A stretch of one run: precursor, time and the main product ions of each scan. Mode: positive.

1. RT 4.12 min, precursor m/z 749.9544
464.281|1000
465.285|314
466.283|100
482.292|126

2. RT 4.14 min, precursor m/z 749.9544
464.281|1000
465.284|313
466.282|86
482.291|118

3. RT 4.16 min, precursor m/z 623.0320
289.942|59
331.953|111
351.961|87
393.970|221
413.976|110
415.974|137
455.984|193
457.981|65
475.992|207
477.990|368
540.005|974
541.009|104
558.016|329
623.032|1000

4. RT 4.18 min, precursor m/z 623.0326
289.944|55
331.953|98
351.962|72
393.970|212
413.974|159
415.974|108
455.988|197
457.978|58
475.994|221
477.990|408
540.006|1000
541.009|101
558.015|313
623.029|946

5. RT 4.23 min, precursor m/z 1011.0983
462.267|142
464.280|1000
465.285|300
466.283|96
480.277|131
482.289|407
483.298|149
498.287|100
500.296|157
504.276|69
522.284|688
523.289|215
524.284|78
999.609|100

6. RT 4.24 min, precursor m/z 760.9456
462.264|80
464.282|1000
465.285|296
466.284|92
482.289|143
483.297|51
486.268|229
487.268|48
504.275|198
505.272|67
522.282|488
523.288|145
524.282|50

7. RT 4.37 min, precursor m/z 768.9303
321.258|41
339.266|66
340.271|48
464.283|1000
465.288|348
466.289|132
482.294|117
483.293|42
502.224|74
504.267|66
522.284|114

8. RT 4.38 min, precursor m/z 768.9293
201.165|42
339.267|81
464.284|1000
465.283|260
466.277|70
482.285|65
502.223|62
522.291|74

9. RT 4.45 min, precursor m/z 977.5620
126.020|54
208.061|49
335.236|61
353.240|89
460.251|73
464.282|1000
465.285|293
466.279|72
478.262|994
479.198|56
479.264|327
480.263|98
482.291|109
500.302|48

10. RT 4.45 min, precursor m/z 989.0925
464.282|1000
465.285|291
466.282|97
478.263|431
479.260|133
480.263|47
482.291|388
483.297|118
484.298|47
500.305|162
501.300|50

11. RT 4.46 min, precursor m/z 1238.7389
464.283|1000
465.287|268
466.286|120
478.260|206
479.259|66
482.292|742
483.291|239
484.295|95
500.303|511
501.309|140
977.563|55
999.599|420
1000.604|258
1001.604|172

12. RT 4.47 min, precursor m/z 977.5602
335.234|48
353.244|104
460.254|66
464.280|1000
465.284|292
466.284|89
478.260|932
479.266|263
480.263|85
482.292|82
483.297|46

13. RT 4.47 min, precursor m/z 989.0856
464.280|1000
465.285|269
466.288|100
478.261|487
479.264|163
480.267|54
482.294|417
483.294|134
484.297|50
500.302|186
501.307|50

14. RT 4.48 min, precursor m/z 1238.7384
464.281|1000
465.286|355
466.285|104
478.260|203
479.263|65
482.292|797
483.299|262
484.294|62
500.300|526
501.305|128
502.311|77
999.607|353
1000.610|282
1001.607|155

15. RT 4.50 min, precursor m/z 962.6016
464.282|1000
465.286|313
466.290|83
482.294|382
483.295|110
500.302|179
501.313|51

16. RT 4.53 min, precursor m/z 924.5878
464.170|44
464.283|1000
465.286|235
466.277|70
482.292|77
922.008|474
923.022|142

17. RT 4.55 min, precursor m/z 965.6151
337.251|200
338.258|63
412.283|1000
413.286|260
414.292|46
430.293|855
431.295|228
448.305|235
449.309|49
464.283|475
465.288|108
466.311|206
467.319|67
482.294|52

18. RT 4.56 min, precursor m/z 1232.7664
430.297|97
448.300|146
464.285|1000
465.286|289
466.314|378
478.273|82
482.293|834
483.298|181
500.306|594
501.295|182
965.615|114
999.591|394
1000.615|249
1001.578|79

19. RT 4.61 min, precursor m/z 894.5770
339.268|52
429.298|48
464.281|1000
465.281|323
466.284|111
482.292|98

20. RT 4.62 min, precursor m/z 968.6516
429.301|98
430.299|56
447.308|76
464.282|1000
465.284|316
466.283|91
482.293|145
500.305|59

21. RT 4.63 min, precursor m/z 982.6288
464.281|1000
465.284|308
466.284|80
482.291|133
483.297|45
500.302|51

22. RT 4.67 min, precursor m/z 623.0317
289.944|65
331.953|110
351.960|86
393.970|196
413.976|143
415.973|147
455.989|191
457.986|55
475.994|205
477.989|361
540.005|941
541.007|118
558.017|307
623.031|1000

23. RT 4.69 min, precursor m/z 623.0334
289.942|63
331.953|93
351.959|82
393.971|214
413.977|115
415.972|132
455.987|198
457.981|62
475.994|222
477.989|361
540.006|946
541.010|114
558.016|316
623.032|1000

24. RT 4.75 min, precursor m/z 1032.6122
399.323|49
417.336|56
464.281|1000
465.284|318
466.285|86
482.292|261
483.297|75
500.301|181
501.309|65
522.284|47

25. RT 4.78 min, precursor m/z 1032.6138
399.321|59
417.336|74
464.283|1000
465.285|279
466.282|74
482.290|215
483.297|67
500.303|120
501.308|44
502.299|80

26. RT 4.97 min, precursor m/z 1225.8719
355.263|433
356.266|127
373.273|1000
374.275|221
375.278|43
391.287|72
799.574|80
817.585|159
818.586|89

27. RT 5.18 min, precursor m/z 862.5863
126.020|84
323.270|43
341.283|116
466.297|1000
467.301|290
468.296|77

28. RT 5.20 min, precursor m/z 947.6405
339.268|51
341.283|47
428.313|1000
429.317|339
430.316|47
446.324|264
447.326|72
466.297|483
467.299|105

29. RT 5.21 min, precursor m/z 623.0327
289.942|63
331.953|123
351.959|89
393.970|219
413.976|132
415.971|132
455.986|205
457.981|63
475.992|230
477.989|365
540.006|1000
541.006|122
558.017|332
623.032|987

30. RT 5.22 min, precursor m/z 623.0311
289.942|65
331.954|127
351.958|95
393.971|236
413.976|138
415.973|146
455.986|204
457.985|68
475.993|222
477.989|417
540.005|1000
541.008|117
558.015|313
623.031|972

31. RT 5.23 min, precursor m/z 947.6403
126.021|57
339.268|82
341.283|69
413.291|43
428.315|1000
429.317|288
430.319|71
444.330|65
446.325|350
447.328|57
466.296|796
467.301|181
468.289|45
506.284|42

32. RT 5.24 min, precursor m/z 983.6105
464.281|1000
465.285|313
466.294|522
467.302|196
468.301|58
482.290|108
484.306|42
488.283|69
506.291|127

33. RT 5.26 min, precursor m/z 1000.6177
401.336|87
417.333|68
462.264|66
463.283|61
464.278|121
466.297|1000
467.304|238
468.298|79
481.298|256
482.296|133
484.307|171
485.315|60
504.299|76
506.296|66

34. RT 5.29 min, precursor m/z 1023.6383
365.316|384
383.330|623
401.334|341
441.334|874
459.342|431
464.281|765
465.287|323
466.296|876
467.297|282
481.293|493
482.294|311
488.279|436
504.313|1000
506.292|980

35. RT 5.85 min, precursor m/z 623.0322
331.955|104
353.955|78
373.957|98
393.971|290
395.957|84
413.976|202
415.969|173
455.987|208
475.995|196
477.989|388
540.006|973
541.004|113
558.017|347
623.032|1000

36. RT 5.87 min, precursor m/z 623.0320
289.945|99
311.946|80
331.950|101
351.961|100
393.973|302
413.974|158
415.971|188
455.988|226
475.994|326
477.987|304
540.004|1000
541.009|126
558.016|425
623.031|850

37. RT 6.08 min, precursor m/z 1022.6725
104.108|103
184.073|358
504.341|60
522.353|1000
523.356|311
524.365|46
544.335|56

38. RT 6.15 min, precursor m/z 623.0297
289.947|85
331.954|141
351.964|86
393.970|268
413.969|135
415.975|145
455.985|184
475.999|248
477.991|418
481.237|81
540.008|1000
541.003|124
558.015|310
623.033|976

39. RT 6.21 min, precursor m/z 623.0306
287.946|97
289.949|105
331.955|132
351.959|128
393.969|224
413.976|174
415.972|180
455.984|188
475.994|233
477.988|358
540.006|1000
541.005|113
558.017|354
623.029|806

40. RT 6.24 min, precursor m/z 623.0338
331.950|125
351.961|94
393.970|300
413.976|201
415.974|138
455.987|276
457.990|94
475.996|246
477.988|415
478.984|76
540.008|1000
541.010|136
558.017|343
623.032|960

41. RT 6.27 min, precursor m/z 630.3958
122.060|328
123.063|106
134.060|135
140.070|321
152.070|474
170.077|165
188.091|1000
189.095|120
206.101|311
220.035|510
528.339|262
538.253|97
546.354|386
547.350|98

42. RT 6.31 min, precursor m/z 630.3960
122.060|360
134.060|135
140.069|284
152.069|226
170.082|127
188.091|1000
189.093|147
220.035|547
276.059|106
301.139|257
528.349|171
544.339|234
546.346|386
547.350|143

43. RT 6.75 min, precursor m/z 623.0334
184.074|133
289.943|128
331.955|155
351.964|111
393.968|269
413.971|140
415.967|179
455.986|249
475.992|353
477.989|459
540.008|1000
541.012|132
558.016|421
623.031|935

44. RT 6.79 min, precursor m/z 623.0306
289.943|84
331.952|103
353.964|77
393.965|204
413.976|155
415.979|157
455.985|204
457.992|71
475.995|202
477.987|359
540.005|1000
541.012|94
558.019|280
623.033|836

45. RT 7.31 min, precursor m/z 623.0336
331.955|106
343.190|86
351.962|88
393.970|250
413.973|173
415.974|173
455.989|220
457.983|109
475.995|208
477.990|375
540.006|995
541.010|140
558.016|361
623.036|1000

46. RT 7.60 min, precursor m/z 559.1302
223.065|39
224.064|28
225.041|46
226.039|27
227.039|24
285.011|28
287.006|19
299.061|37
300.062|31
301.057|50
356.074|18
357.066|55
358.067|20
559.130|1000

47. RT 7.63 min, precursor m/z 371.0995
167.056|261
225.048|109
266.998|131
268.977|360
269.971|134
283.030|236
285.009|1000
286.009|288
287.004|222
299.061|494
300.057|152
301.062|151
303.014|264
305.001|120

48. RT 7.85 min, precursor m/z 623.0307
289.942|108
311.947|84
331.957|135
393.968|313
413.960|98
415.971|170
455.984|237
457.975|95
475.991|191
477.982|407
540.005|1000
541.009|91
558.014|389
623.030|940

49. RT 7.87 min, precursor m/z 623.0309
331.951|136
333.952|78
354.939|74
393.969|318
413.977|187
415.969|123
455.985|177
457.973|78
475.983|241
477.987|323
540.005|1000
541.004|115
558.013|377
623.028|842

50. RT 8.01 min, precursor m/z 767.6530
184.073|148
367.315|1000
368.318|218

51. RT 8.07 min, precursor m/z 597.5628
99.083|60
113.078|96
131.092|107
132.092|63
167.058|83
184.075|103
239.127|61
313.289|91
329.239|135
331.314|85
345.278|252
346.285|145
581.541|70
597.564|1000

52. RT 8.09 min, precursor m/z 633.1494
223.065|28
225.052|22
285.006|18
287.005|17
299.066|22
300.054|15
301.059|23
329.241|22
355.066|19
356.070|25
357.066|34
358.069|15
361.027|12
633.150|1000

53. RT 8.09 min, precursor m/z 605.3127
109.078|44
165.095|75
199.015|52
367.322|67
504.254|59
544.246|50
563.145|45
563.262|1000
564.267|315
565.282|53
605.314|899

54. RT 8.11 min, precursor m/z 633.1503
223.066|29
225.053|30
227.034|23
285.009|22
287.010|19
299.063|36
300.060|21
301.058|32
329.243|20
355.070|25
356.071|35
357.067|38
358.061|22
633.150|1000

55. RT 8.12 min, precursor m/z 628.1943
223.062|628
224.065|160
225.043|641
285.010|495
299.062|799
300.064|232
301.058|143
303.021|236
355.068|1000
356.071|338
357.068|234
359.028|446
371.101|172
373.082|156

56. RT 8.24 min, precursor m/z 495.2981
149.005|45
150.143|56
184.071|57
184.888|59
268.303|86
495.298|1000

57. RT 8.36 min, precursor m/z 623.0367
289.940|94
331.951|211
393.968|133
413.980|151
415.972|116
455.990|237
475.995|219
477.990|462
478.979|81
540.006|1000
541.009|159
558.017|341
559.012|80
623.034|865

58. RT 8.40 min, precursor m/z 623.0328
125.993|113
331.948|211
351.970|133
393.963|269
413.981|176
415.965|143
455.984|169
475.999|347
477.987|382
539.915|103
540.002|968
541.016|166
558.015|460
623.032|1000

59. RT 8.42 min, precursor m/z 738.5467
132.130|16
134.999|26
164.015|14
184.073|287
185.076|48
200.949|15
226.945|14
265.261|15
282.266|14
289.243|15
485.314|16
544.268|16
735.519|15
738.551|1000

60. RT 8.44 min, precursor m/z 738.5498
134.998|10
184.072|166
185.074|27
226.921|8
239.051|10
270.957|8
357.267|10
359.032|9
484.328|13
544.243|17
558.495|19
576.459|12
576.500|13
738.549|1000

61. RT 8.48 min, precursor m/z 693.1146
135.004|66
184.071|1000
185.069|95
224.977|53
250.250|55
383.279|65
449.111|58
528.258|54
691.095|59
691.145|70
693.113|486

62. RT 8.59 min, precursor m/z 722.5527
107.079|8
184.033|10
184.073|132
185.076|6
200.948|8
203.054|8
282.276|6
538.498|15
538.538|9
539.532|13
540.475|6
542.459|5
557.542|6
722.555|1000

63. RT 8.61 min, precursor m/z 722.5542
125.002|7
184.071|96
185.077|6
203.051|8
361.274|6
539.537|10
542.500|6
560.506|7
704.535|5
722.554|1000

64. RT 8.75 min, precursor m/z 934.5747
164.013|93
188.087|109
206.017|217
220.044|78
228.085|133
290.039|443
291.041|116
305.279|127
308.051|282
326.057|1000
327.055|109
633.520|156
634.530|111
729.495|109

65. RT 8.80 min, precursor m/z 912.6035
152.071|114
188.090|407
206.102|92
220.037|93
279.267|126
283.021|70
286.068|96
290.031|148
308.039|67
326.063|140
607.500|112
609.523|1000
610.531|438
611.530|94

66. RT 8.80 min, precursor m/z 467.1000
134.998|11
136.004|11
184.883|22
416.419|11
451.249|19
467.099|1000

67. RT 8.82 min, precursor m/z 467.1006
131.089|6
137.126|6
150.025|6
184.895|7
205.163|6
208.030|6
225.053|7
381.213|6
426.369|5
450.385|6
467.098|1000

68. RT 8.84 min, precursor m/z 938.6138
111.117|118
188.090|322
206.019|123
206.103|164
220.037|116
226.952|103
290.043|218
307.304|73
326.061|535
327.067|98
635.538|1000
636.544|472
637.561|106
730.495|85

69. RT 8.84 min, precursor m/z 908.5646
164.006|89
188.093|235
206.020|239
206.105|117
279.240|101
279.273|118
290.035|426
308.051|341
326.061|1000
327.059|152
607.505|130
609.529|505
610.528|128
703.474|167

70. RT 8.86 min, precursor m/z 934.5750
188.090|116
206.020|247
206.099|72
290.039|399
308.050|286
326.058|1000
327.067|77
635.538|212
636.541|113
729.472|127
931.162|124
931.217|127
932.199|232
934.570|104

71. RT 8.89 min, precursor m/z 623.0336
204.978|108
289.940|151
331.950|278
393.976|236
413.983|185
415.958|103
415.979|115
455.992|230
475.987|239
477.984|451
539.931|130
540.008|933
558.017|516
623.026|1000

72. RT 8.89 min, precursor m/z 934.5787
164.007|148
183.121|95
188.084|89
206.015|225
220.030|114
228.081|154
290.042|272
308.049|205
326.004|120
326.057|1000
635.543|285
729.473|117
766.590|106
934.586|126

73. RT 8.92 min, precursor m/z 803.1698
146.983|116
184.070|1000
200.957|84
226.950|260
285.038|126
359.057|275
467.097|320
468.063|72
468.103|107
469.094|103
541.062|166
541.121|449
542.117|225
543.099|147

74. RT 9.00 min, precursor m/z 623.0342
216.921|157
289.950|139
331.957|200
393.965|296
413.976|185
415.969|140
455.983|172
475.992|290
477.989|420
478.984|145
539.900|138
540.002|736
558.016|357
623.031|1000

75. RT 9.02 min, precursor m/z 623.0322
245.939|179
289.944|160
331.943|241
393.972|403
413.969|219
415.966|296
455.991|330
475.991|237
477.986|478
539.940|233
540.002|1000
541.005|335
558.018|444
623.038|893

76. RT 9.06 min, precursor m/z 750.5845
135.003|23
146.976|10
158.967|14
184.071|35
200.960|20
209.113|10
226.953|17
301.211|11
352.258|10
544.241|28
544.283|12
570.520|13
588.537|13
750.589|1000

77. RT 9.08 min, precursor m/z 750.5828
133.974|15
142.070|15
184.043|39
184.075|35
203.061|26
216.926|34
226.949|53
302.313|16
384.252|17
544.262|55
545.258|20
545.283|23
748.284|25
750.584|1000

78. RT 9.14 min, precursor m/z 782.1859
95.091|47
146.979|87
164.918|81
184.044|89
184.073|1000
185.078|136
232.904|89
576.587|42
597.462|51
598.509|43
599.485|74
780.606|64

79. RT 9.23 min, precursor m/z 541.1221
148.007|6
167.056|7
225.043|7
256.257|7
299.067|9
301.043|11
538.284|6
541.118|1000

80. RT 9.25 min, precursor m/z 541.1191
301.057|8
541.118|1000

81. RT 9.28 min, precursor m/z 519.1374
149.043|95
167.055|475
168.058|71
225.043|161
239.091|121
281.048|117
283.028|89
299.060|1000
300.060|229
301.058|140
344.978|230
345.979|52
346.974|46
359.021|71

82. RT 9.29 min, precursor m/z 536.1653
149.046|76
167.055|380
223.061|73
225.039|113
239.093|152
264.267|83
281.050|131
299.060|1000
300.057|265
301.062|144
344.977|203
345.974|86
359.026|126
415.035|91

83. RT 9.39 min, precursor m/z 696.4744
216.922|43
245.189|41
560.321|43
560.362|56
560.494|1000
561.418|115
561.501|498
562.513|73

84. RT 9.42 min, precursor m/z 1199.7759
142.074|16
219.171|16
474.954|16
921.496|15
1197.252|25
1197.681|20
1197.748|42
1197.811|25
1199.778|1000

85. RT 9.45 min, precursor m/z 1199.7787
226.935|38
299.059|48
355.077|73
371.103|39
429.967|43
1197.778|61
1199.776|1000

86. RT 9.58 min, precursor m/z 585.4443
134.977|35
135.004|55
158.961|107
202.046|36
216.925|73
226.946|45
243.873|41
243.954|35
244.843|39
244.909|39
316.159|32
517.255|33
529.385|127
585.441|1000

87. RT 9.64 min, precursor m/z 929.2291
226.948|26
285.016|32
299.058|50
301.060|28
355.068|60
356.067|49
357.066|62
359.027|30
360.026|43
371.102|22
373.080|24
375.084|25
430.092|24
929.227|1000

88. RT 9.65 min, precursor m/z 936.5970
206.018|165
226.949|177
290.037|341
307.273|78
308.048|208
326.056|683
362.919|110
731.513|108
816.520|74
932.119|139
932.220|634
933.230|917
934.103|76
934.225|1000

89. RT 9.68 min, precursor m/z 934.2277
226.950|55
308.044|43
326.060|198
930.228|496
931.077|90
931.228|1000
932.032|45
932.228|820
934.219|167

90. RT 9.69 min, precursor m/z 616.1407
167.053|44
239.093|62
240.096|39
241.094|60
285.014|41
287.007|51
299.062|41
300.060|39
301.058|74
356.070|51
357.066|109
358.066|87
359.062|41
616.140|1000

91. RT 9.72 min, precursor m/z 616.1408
167.058|35
239.093|50
240.092|32
241.092|50
285.011|29
287.009|40
300.062|33
301.060|41
356.072|34
357.066|91
358.069|75
359.069|41
421.989|29
616.141|1000

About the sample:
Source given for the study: animalia
MS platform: maXis
Preparation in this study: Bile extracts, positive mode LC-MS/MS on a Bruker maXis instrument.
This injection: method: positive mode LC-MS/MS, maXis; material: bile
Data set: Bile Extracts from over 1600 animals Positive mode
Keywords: Bile Acids, Animals, Bile Salts
Accession: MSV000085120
